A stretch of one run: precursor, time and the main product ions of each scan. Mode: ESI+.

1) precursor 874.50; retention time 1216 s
599.4996,100
602.4543,28
603.5502,41
604.5020,29
623.4971,35
662.4276,35
676.4005,27
736.3445,37
743.9822,41
760.5974,29
798.4951,33
804.5914,39
805.5944,39
851.6113,30
852.4604,30
852.6058,36
853.0749,49
853.5601,53
855.3839,45
855.5783,57
856.4606,38
858.5159,38
859.4474,40
859.5165,60
859.9150,34
860.5535,53
862.0615,34
862.3228,30
862.4532,30
864.5576,34
865.6136,49
866.4874,34
867.5523,65
870.0244,27
870.5604,42
871.6020,34

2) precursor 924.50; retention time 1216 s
472.5655,24
627.5301,62
628.5313,50
717.3978,32
776.3198,30
854.2509,28
870.2650,28
901.5420,40
902.4885,27
902.5858,24
903.4443,32
903.5623,29
904.4999,47
904.6401,25
905.5643,47
906.2753,27
906.5750,25
906.6865,100
907.3514,25
907.6882,51
908.2479,43
908.5052,29
908.6682,27
909.6174,40
912.5200,64
913.6494,26
914.5688,42
915.3372,33
915.5709,29
917.5642,38
918.4393,33
920.6596,26
921.6930,29
921.8420,29
922.6816,90

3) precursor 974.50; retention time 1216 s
184.0750,20
489.3502,24
503.3128,30
507.3636,33
668.0704,100
669.0808,28
912.2421,22
950.6730,26
951.1306,40
951.7837,26
952.6378,27
952.8326,68
953.6363,23
953.7772,34
954.4991,26
954.6713,49
955.5925,26
956.1550,41
956.5255,30
957.6090,29
958.5069,25
958.6359,34
959.5121,21
960.1093,26
960.2192,23
960.5553,23
961.4109,23
961.5535,23
962.1638,23
963.4977,44
963.6295,44
964.4581,49
967.7375,53
970.6091,36
971.6313,23
972.6611,32

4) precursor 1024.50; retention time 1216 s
302.7481,52
668.0778,44
673.1649,37
713.5022,61
960.1104,88
964.5038,53
1000.6591,82
1001.6080,90
1001.6566,95
1003.5586,54
1003.6650,81
1004.7167,63
1005.3167,36
1005.4958,45
1007.6061,54
1007.7451,54
1008.9763,36
1009.5175,36
1009.6218,63
1009.7324,73
1010.6740,63
1011.7614,72
1013.6729,100
1015.3807,63
1016.7162,41
1017.6801,41
1018.5332,36
1019.8497,36
1022.3575,41
1022.5149,82
1022.6703,45

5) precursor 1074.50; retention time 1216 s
378.6667,28
668.0726,100
670.0653,53
713.5184,46
962.1638,36
1011.5593,61
1026.0603,96
1027.1245,37
1028.0924,37
1051.6211,34
1051.6882,31
1053.4872,44
1053.7582,38
1054.5482,47
1054.7458,31
1054.8777,35
1056.3906,44
1057.6716,31
1058.6206,38
1059.3884,38
1064.7595,76
1065.7499,31
1066.6051,63
1067.7212,35
1068.7482,69
1069.6837,51
1070.5891,44
1071.5479,57
1072.6191,38

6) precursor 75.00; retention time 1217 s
53.0030,15
53.0389,5
55.0526,5
59.0501,100
60.0456,8
60.0819,5
61.0299,11
69.0462,15
70.0661,5
73.0681,5

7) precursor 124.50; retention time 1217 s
51.0212,7
53.0385,6
55.0522,8
58.0643,61
59.0480,55
59.0710,17
65.0376,43
66.0410,8
67.0520,12
69.0435,6
70.0642,9
72.0808,14
73.0637,42
77.0370,14
78.0351,9
79.0518,12
80.0461,7
81.0686,12
91.0526,19
92.0494,7
93.0553,15
100.0741,7
107.0744,9
108.0786,13
109.0096,11
110.0632,5
113.1032,5
114.0894,15
115.0835,6
118.0853,100
119.0873,18
120.0379,7
120.0781,8
121.0293,40
121.0901,6
122.0963,16

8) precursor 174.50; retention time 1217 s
57.0708,7
59.0484,12
67.0522,8
73.0657,18
77.0397,8
89.0607,9
91.0544,9
93.0675,9
102.0919,15
105.0684,11
107.0820,12
111.0812,7
115.0547,10
121.0998,7
128.0619,8
130.0719,12
133.0691,19
135.0462,23
135.1045,19
143.0724,10
145.1026,8
149.0226,57
149.1227,9
150.0291,10
157.0815,11
158.1003,10
158.1537,100
159.1565,9
162.1113,9
163.0366,16
163.1217,10
164.0448,7
164.1415,6
169.0802,10
170.0976,15
172.0996,18

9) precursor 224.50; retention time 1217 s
55.0552,8
73.0653,9
81.0693,9
105.0707,9
117.0700,9
121.0308,11
128.0663,11
129.0672,18
133.1024,10
141.0024,10
145.1057,12
147.1160,9
149.0256,87
151.0847,9
155.0731,19
159.0666,21
161.1024,13
175.1507,9
177.0582,15
177.1275,11
179.1079,11
193.1553,9
203.0692,9
205.1607,100
206.1638,19
207.1672,14
208.1144,9
214.0930,19
215.1001,8
216.1739,8
217.1092,17
219.1753,20
220.1255,9
220.1835,28
221.1606,9
222.1160,11

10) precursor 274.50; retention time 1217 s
57.0687,5
149.0243,100
150.0269,15
158.1558,5
205.0882,7
256.2996,7
270.2808,24

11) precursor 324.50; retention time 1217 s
57.0692,16
81.0685,21
88.0756,22
95.0846,26
106.0860,45
112.8948,19
121.1020,19
133.1005,18
135.1151,21
147.0808,35
151.1062,22
191.1023,19
197.9292,22
199.1684,16
219.2084,16
237.2266,16
245.2261,19
263.2357,23
264.2394,17
269.2464,21
281.2472,100
282.2544,17
283.2629,46
293.2466,27
299.2586,45
300.2660,17
301.1396,34
302.1457,17
304.3021,41
305.2987,22
309.2389,34
311.2611,27
313.2180,18
314.3456,28
317.1161,52
321.2364,63

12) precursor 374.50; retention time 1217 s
73.0475,14
112.8968,15
129.0552,14
133.0956,13
147.0789,13
149.0249,100
163.0733,18
195.1237,22
199.9270,31
267.0037,19
279.1652,14
319.2662,16
325.2562,13
331.2680,15
333.2879,13
339.2735,15
341.2815,13
343.2700,19
345.2610,18
347.2844,13
351.2062,16
351.9339,12
352.2559,19
353.2830,16
355.0767,35
357.2719,22
358.2823,14
359.2670,13
360.3618,17
361.2892,13
363.3116,22
366.3013,35
368.3264,23
368.3834,15
371.1052,19
371.3156,13

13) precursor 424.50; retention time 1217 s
112.8936,19
133.0881,43
147.0658,22
149.0231,22
185.1202,36
237.1928,19
239.1504,100
279.2314,38
315.2635,22
321.2469,20
339.2610,20
347.2962,25
357.2742,38
363.3267,20
371.3088,21
373.2824,33
375.2994,46
377.3381,28
386.3112,23
387.3316,21
389.3423,32
391.2880,21
393.3053,43
401.2670,63
403.3216,40
403.3586,30
404.3494,21
405.3367,51
407.3396,48
409.3138,37
411.3306,29
413.3372,64
415.2915,39
419.3132,22
421.3315,84
422.3378,32

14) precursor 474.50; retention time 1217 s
133.0865,27
283.1793,82
341.0201,52
342.0197,22
389.3424,44
401.3310,25
403.3431,28
405.3443,22
411.3253,47
413.3393,32
415.3381,28
417.3425,24
421.3625,37
429.0918,30
429.3381,72
431.3503,52
433.3476,24
445.1253,57
445.3316,36
446.1243,23
447.1266,22
447.3496,100
448.3523,31
449.3654,53
450.3712,21
451.3670,28
457.3871,22
459.3116,22
461.3239,42
463.3315,73
465.3620,77
466.3469,48
468.3953,70
469.3928,23

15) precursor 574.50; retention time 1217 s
133.0844,26
147.0796,35
279.2316,44
371.2301,31
403.1443,46
404.1593,20
415.2520,20
517.3726,20
521.4196,24
539.4288,21
550.3906,34
550.6257,50
551.3891,44
551.6423,32
552.3781,22
553.4066,39
555.3535,21
556.4398,90
557.4533,94
558.4551,27
559.3898,23
559.4753,100
560.4758,49
561.3757,58
561.4820,45
562.3321,23
562.4017,19
563.3351,44
567.3486,38
569.4351,49
570.4434,28
571.3340,49
572.3522,24

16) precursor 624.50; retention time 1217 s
133.0838,14
221.0849,23
281.0523,15
355.0693,67
356.0681,25
357.0692,20
441.1017,16
575.2562,18
600.4558,25
601.4797,23
602.4730,15
603.5058,15
604.4282,18
605.3879,51
606.4351,14
607.3699,19
609.4709,23
610.1849,100
611.1806,62
611.3609,23
611.4538,19
612.1863,45
613.1898,35
613.4260,17
614.1979,16
614.4752,32
615.3573,16
615.4398,61
616.4410,37
617.4521,64
618.4649,24
619.4091,22
619.4815,37
620.4691,17
621.4080,51
622.4109,21

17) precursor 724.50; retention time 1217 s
184.0741,34
516.0524,16
628.4938,15
654.4379,11
668.0739,100
669.0784,51
670.0843,12
690.0533,10
691.0641,9
701.5433,10
701.5805,8
702.5415,32
703.4003,13
703.5494,10
704.4294,8
705.4357,9
705.5784,10
706.0312,33
706.5439,9
707.0264,16
708.0310,12
708.4916,9
709.4452,66
710.4544,21
711.4813,37
712.4555,22
713.5031,49
714.5080,26
715.4905,20
716.5113,18
716.5536,9
717.5502,19
719.3287,9
719.4984,10
720.4877,11
722.5295,15

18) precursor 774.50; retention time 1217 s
177.1138,16
184.0742,45
281.0565,21
672.5205,44
716.5527,20
728.9961,20
750.4839,32
750.9914,17
751.4816,19
751.5857,21
752.4421,23
752.4870,19
753.4767,100
754.4783,50
755.4529,20
755.4981,22
756.5236,27
757.4454,29
758.2207,64
758.5660,49
759.2126,64
759.4117,18
759.4912,20
759.5750,25
760.0050,17
760.2209,31
760.5516,76
761.2204,27
761.5652,35
762.5878,20
764.5780,30
765.5152,18
766.5067,30
767.3424,26
767.4910,41
768.5037,27

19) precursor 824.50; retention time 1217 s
184.0738,100
307.2618,43
550.5162,53
551.5275,52
568.5335,34
760.5658,52
800.5750,37
801.3939,35
801.5037,39
801.9536,35
802.4464,60
802.5825,46
803.4832,42
803.5234,64
803.6279,62
804.0156,56
804.2548,39
804.5312,55
804.6201,56
805.5300,39
808.5401,34
810.5463,50
811.3669,50
811.5169,66
813.5568,43
814.5574,60
815.3981,64
815.5455,43
815.6098,71
816.6257,41
817.5444,34
817.6476,78
818.5771,37
819.5519,34
822.4461,62
822.5731,37

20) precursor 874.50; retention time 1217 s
599.5050,79
600.4997,40
603.5380,41
604.5201,44
627.5421,37
651.4320,28
675.4385,29
714.5092,26
718.3832,26
743.9991,37
851.6226,40
853.6667,63
854.5826,90
855.4219,33
855.5618,100
856.5364,98
857.3307,58
857.5077,29
858.5338,49
859.6497,53
859.8984,36
860.5536,51
861.6801,27
862.6274,36
863.5623,64
865.5148,29
866.5443,33
867.5292,55
868.5039,36
870.5224,33
870.6428,29
872.5372,46

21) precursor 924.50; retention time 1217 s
627.5385,76
628.5326,29
887.5643,22
901.2352,21
901.4877,21
902.4114,23
902.5374,33
904.1420,58
904.4921,22
906.2634,22
906.4802,26
906.6735,100
906.9820,36
907.6456,36
908.6851,34
909.5664,61
911.2607,22
912.5859,21
914.5710,58
915.4600,31
916.5253,31
917.6929,26
918.6161,27
918.8868,26
919.5745,30
920.6526,29
922.0011,25
922.6722,27

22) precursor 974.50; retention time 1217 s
112.8944,17
503.3172,30
528.2962,17
541.2546,22
668.0825,100
669.0809,35
670.0782,17
692.4272,25
706.0125,19
714.5118,30
933.5297,19
951.5802,29
951.8168,29
952.4896,19
955.5125,24
955.7182,19
956.1456,19
958.5655,31
959.1741,24
959.5837,37
960.5406,29
962.9330,29
963.4683,19
965.1748,29
965.4702,35
966.6561,45
968.1085,39
969.7645,26
970.5795,23
972.6727,26
974.5130,23

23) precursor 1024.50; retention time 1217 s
320.7107,25
513.2463,19
551.2211,18
668.0523,20
669.0747,37
972.1641,26
1000.5947,34
1000.6697,23
1001.5828,19
1001.6305,46
1002.5961,49
1004.2910,23
1005.6346,84
1006.5350,31
1007.0010,27
1007.5453,29
1007.6644,19
1007.7675,19
1008.5118,23
1008.7405,19
1009.6576,25
1009.7321,50
1010.0776,19
1010.7114,33
1011.3437,34
1011.7410,44
1012.6422,40
1013.8371,25
1014.6968,27
1015.0337,23
1015.3897,19
1016.6719,33
1018.6003,38
1020.6125,56
1020.8872,38
1021.6403,100

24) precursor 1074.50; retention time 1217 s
616.4711,23
668.0702,87
669.0691,87
670.0571,34
942.2184,42
978.1440,36
1034.8505,44
1051.5863,30
1053.4551,30
1054.1505,22
1054.7527,64
1055.2882,35
1055.7161,25
1055.7435,59
1056.2943,37
1059.1112,23
1059.3488,35
1059.7487,62
1059.8239,23
1061.5688,40
1063.4297,20
1063.5632,30
1063.7612,25
1064.7815,20
1064.9684,45
1065.7017,53
1066.6625,20
1067.6298,48
1068.4066,20
1068.9355,20
1069.6571,100
1069.7583,43
1070.8016,45
1071.6337,20

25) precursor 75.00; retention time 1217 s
53.0018,15
53.0400,10
59.0500,100
60.0466,6
60.0818,4
61.0334,14
69.0458,18
70.0656,7
72.0811,6

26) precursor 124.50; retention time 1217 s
55.0534,14
58.0648,39
59.0488,78
59.0723,18
60.0463,8
65.0376,63
66.0410,7
67.0543,7
69.0332,7
70.0640,8
72.0820,17
73.0649,46
77.0381,25
79.0547,17
80.0462,9
89.0620,7
91.0534,12
92.0512,16
93.0590,19
100.0761,7
105.0442,7
105.0674,11
106.0646,9
107.0546,9
107.0745,9
108.0801,14
109.0132,9
111.0445,7
114.0924,10
117.0687,7
118.0866,100
119.0512,8
119.0891,13
121.0288,44
121.0926,11
122.0956,36

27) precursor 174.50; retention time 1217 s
55.0551,7
57.0705,9
59.0496,15
65.0390,8
67.0547,9
73.0654,19
77.0391,8
89.0611,8
91.0552,10
93.0603,15
102.0916,11
107.0495,9
107.0830,8
112.8953,7
121.0311,7
121.0965,8
130.0701,8
135.0462,15
135.1041,19
143.0814,11
149.0251,50
150.0300,7
152.1448,12
156.0950,7
158.1008,10
158.1540,100
159.0969,7
159.1548,7
161.0995,7
162.1167,12
163.0432,12
163.1235,19
167.1124,8
169.0860,10
170.0936,15
172.1093,8

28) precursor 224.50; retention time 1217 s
57.0705,12
77.0399,11
91.0539,14
93.0703,11
109.1041,10
111.1191,11
117.0713,12
121.0274,10
129.0702,12
131.0894,16
133.0975,10
135.1178,10
141.0035,9
141.0716,10
145.1021,18
149.0235,96
155.0719,11
158.0276,11
159.0674,30
161.1337,10
163.1497,10
177.0581,23
181.1326,12
186.1248,10
193.1566,12
205.1599,100
206.1175,14
206.1625,35
207.1578,23
214.0905,16
215.1300,21
217.1096,13
219.0591,10
219.1765,17
220.1818,28
221.1902,14

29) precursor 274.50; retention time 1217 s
149.0231,100
150.0266,11
205.0866,7
256.3004,6
270.2813,19

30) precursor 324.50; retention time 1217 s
69.0695,17
81.0684,22
88.0743,16
106.0855,33
112.8949,17
123.1169,16
133.0985,17
147.0796,40
197.9270,28
199.1671,16
219.2129,21
237.2244,16
245.2284,27
263.2369,24
264.2399,16
269.2434,23
279.2322,18
281.2481,100
282.2535,24
283.2632,32
293.2498,26
297.2438,21
299.2568,32
300.3506,24
301.1415,29
303.2272,17
304.2980,63
307.2457,26
309.2343,18
311.2508,19
313.2301,26
314.3450,20
317.1145,44
319.2875,19
321.2383,77
322.2453,29

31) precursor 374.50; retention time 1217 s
95.0835,15
112.8935,17
129.0536,22
133.0891,16
147.0740,15
149.0230,100
163.0754,20
167.0343,20
175.1440,17
195.1232,54
199.9236,23
267.0013,29
299.1686,14
315.2663,15
331.2629,17
333.2804,32
334.2726,17
341.2702,20
351.2939,17
351.9289,13
354.3561,14
355.0757,40
355.2355,16
357.2824,37
359.2219,15
360.3607,18
361.2167,18
363.2565,16
363.3073,32
364.3225,14
366.2948,44
367.3059,17
368.3141,19
369.3823,16
371.2141,16
371.3170,28

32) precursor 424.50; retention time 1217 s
133.0875,58
135.1145,26
149.0267,29
221.0847,30
239.1492,100
251.2036,26
315.2490,34
333.2834,26
355.2589,32
357.2785,40
367.3013,30
373.2802,37
375.2965,56
377.3299,30
385.3146,35
387.3354,27
389.3240,47
391.3232,34
393.3049,42
399.3167,31
401.3300,41
403.3176,45
403.3522,51
404.3407,42
405.3505,46
407.3378,40
408.3318,28
409.3062,60
410.3245,29
411.3266,61
413.3396,67
415.2802,57
415.3626,28
417.2462,31
421.3411,80
422.3267,29

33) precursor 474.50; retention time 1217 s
133.0881,40
283.1782,75
341.0184,41
389.3451,59
403.3371,32
405.3369,27
411.3275,40
413.3391,36
415.3476,22
417.3411,22
421.3416,34
427.3192,24
429.0905,37
429.3364,88
430.3459,26
431.3527,61
432.3537,23
445.1242,44
445.3342,32
446.1229,22
447.1204,22
447.3513,100
448.3516,33
449.3643,41
451.3615,36
459.3084,27
461.3312,27
462.3351,30
463.3474,36
465.3077,29
465.3607,86
466.3482,43
467.3014,24
467.3702,34
468.3943,70
469.3909,44

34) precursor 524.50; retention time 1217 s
104.1073,17
133.0873,13
184.0748,26
281.0525,44
281.2498,10
282.0567,11
283.0520,9
327.2008,33
475.4050,11
491.3709,10
495.3955,9
501.2964,30
501.3894,10
502.3002,10
503.1037,15
503.3155,88
504.1093,9
504.3198,35
505.3326,48
506.3360,26
507.3588,43
508.3777,54
509.3773,38
510.3944,100
511.3296,9
511.3960,31
512.4153,48
513.2796,10
513.4215,15
517.3746,15
519.1385,15
519.3063,24
520.3315,13
521.3271,36
522.3378,14

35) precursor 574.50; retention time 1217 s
133.0870,20
147.0802,34
177.1130,21
279.2311,46
283.0565,23
371.2265,39
403.1471,71
404.1511,23
519.4030,24
537.4138,21
550.3854,39
550.6285,59
551.3891,43
551.6313,27
552.4025,26
553.4240,24
555.3637,29
556.4417,100
557.3860,24
557.4493,60
559.3815,29
559.4705,96
560.4670,58
561.3530,21
561.4857,55
562.3615,47
563.3366,40
564.3410,21
565.4140,20
567.3664,34
569.4313,53
570.4514,48
571.3332,51
571.4310,28

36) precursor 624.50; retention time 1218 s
184.0739,16
221.0863,19
281.0532,14
355.0729,61
356.0694,30
357.0686,16
441.1029,17
540.4526,18
575.2555,26
600.4677,28
601.4832,22
603.4075,26
604.4424,18
605.3974,53
606.4214,17
607.3643,18
607.4474,24
609.4536,44
610.1860,100
610.4647,22
611.1857,70
612.1840,58
613.2073,45
613.4265,30
614.1998,18
614.4850,19
615.3507,15
615.4413,68
616.1871,14
616.4429,30
617.4547,50
618.4636,21
619.3973,18
619.4829,51
620.4567,39
621.3979,62

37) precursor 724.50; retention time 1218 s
184.0746,43
516.0486,14
628.5023,22
629.5026,10
654.4286,9
668.0742,100
669.0805,80
670.0878,17
685.5023,9
690.0579,13
701.3757,13
701.5657,20
702.5372,39
703.5692,24
704.4644,9
705.4623,10
706.0330,45
707.0336,28
708.3779,9
708.4879,9
709.3480,15
709.4556,66
710.4543,23
711.4715,55
712.4873,14
712.5636,9
713.4998,72
714.4774,18
714.5225,13
715.5038,21
716.5065,15
717.5458,18
718.5486,11
719.4110,13
721.5383,13
722.5209,23

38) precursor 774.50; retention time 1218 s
184.0731,40
281.0545,23
503.1049,28
655.4803,30
672.5320,62
673.5073,38
693.4594,28
713.5071,27
716.5531,38
728.0134,47
729.0361,41
751.4005,28
752.4936,51
752.5918,29
753.4701,77
754.4736,42
755.4702,27
756.5071,27
757.4077,25
758.2198,100
758.5700,43
759.2235,53
759.5433,66
760.2117,41
760.4234,28
760.5593,71
761.3613,27
761.5697,47
763.2332,23
763.4581,23
767.5195,26
768.4896,51
769.5201,33
771.4596,26

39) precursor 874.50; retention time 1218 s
112.8939,39
599.4998,94
600.4608,39
603.5253,57
604.4833,50
627.5357,100
628.5394,49
674.4051,47
713.4957,40
736.3691,47
760.5901,54
761.5486,58
784.3597,38
851.0593,39
852.4888,48
853.5923,59
855.3961,53
855.5865,58
856.5557,53
858.5604,62
859.4670,46
859.5414,57
861.5309,91
862.4178,44
863.8829,42
867.4698,71
867.5576,40
868.4931,56
868.6005,40
869.4997,44
869.9495,53
870.5452,47
871.2663,40
871.5433,49
872.5533,40
872.9443,47

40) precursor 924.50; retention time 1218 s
487.3405,33
627.5435,100
628.5355,56
660.4463,29
664.4099,27
668.0805,32
692.3919,33
694.3637,34
696.3775,33
825.5007,39
840.3035,29
887.5858,29
900.4866,30
900.5534,28
901.5719,41
901.7160,28
902.5474,37
904.5862,35
905.5239,39
906.2498,30
906.6827,64
907.2458,37
907.6961,41
909.5618,62
910.2429,37
910.5858,56
911.1976,45
911.6003,34
912.6198,64
914.5620,51
919.4941,34
921.5462,56
922.0214,68
922.6830,36

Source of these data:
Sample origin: Homo sapiens
Mass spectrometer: TripleTOF 5600+
Sample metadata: method: SWATH positive mode; material: serum; clinical group: NASH with hepatocellular carcinoma
Title: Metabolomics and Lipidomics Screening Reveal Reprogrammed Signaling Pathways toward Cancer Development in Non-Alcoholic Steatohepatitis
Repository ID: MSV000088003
